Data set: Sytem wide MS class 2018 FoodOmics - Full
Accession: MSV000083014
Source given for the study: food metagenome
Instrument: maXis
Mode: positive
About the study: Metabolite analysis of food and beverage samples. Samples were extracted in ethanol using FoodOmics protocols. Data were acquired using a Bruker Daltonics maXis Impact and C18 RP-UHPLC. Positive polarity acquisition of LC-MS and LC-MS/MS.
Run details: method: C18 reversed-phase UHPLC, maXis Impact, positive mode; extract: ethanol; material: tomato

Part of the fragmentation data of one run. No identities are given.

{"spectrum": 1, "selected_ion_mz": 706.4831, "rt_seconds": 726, "mz": [158.9657,226.9549,237.9836,317.8810,385.8699,453.8487,548.8136,706.4838], "I": [9,8,5,15,6,8,8,100]}

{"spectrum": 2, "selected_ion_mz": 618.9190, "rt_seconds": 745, "mz": [368.9543,393.9726,413.9781,415.9718,455.9780,475.9958,477.9865,540.0074,558.0117,615.5765,616.5840], "I": [15,33,16,19,20,30,47,100,15,35,29]}

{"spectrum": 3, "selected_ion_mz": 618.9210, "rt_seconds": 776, "mz": [393.9422,393.9713,413.9753,415.9718,455.9863,457.9842,475.9914,477.9867,540.0076,558.0206,615.5609,615.5774,616.5884], "I": [16,34,17,21,17,15,21,28,100,44,20,24,16]}

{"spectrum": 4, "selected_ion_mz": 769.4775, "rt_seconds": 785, "mz": [170.9787,195.0032,211.0065,226.9547,325.2117,326.2129,467.2500,489.2334,490.2430,575.5023,767.4641,769.4788], "I": [5,15,3,7,17,5,9,13,4,3,5,100]}

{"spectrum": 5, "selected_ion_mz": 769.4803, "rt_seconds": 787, "mz": [195.0040,196.0108,226.9505,325.2122,467.2498,489.2388,490.2403,575.5065,603.5351,626.5144,766.4960,767.4644,769.4764], "I": [28,4,9,16,8,13,4,4,3,3,3,9,100]}

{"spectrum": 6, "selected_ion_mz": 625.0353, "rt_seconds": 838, "mz": [477.9896,540.0065,558.0159,622.0292,623.0325], "I": [5,12,4,100,18]}
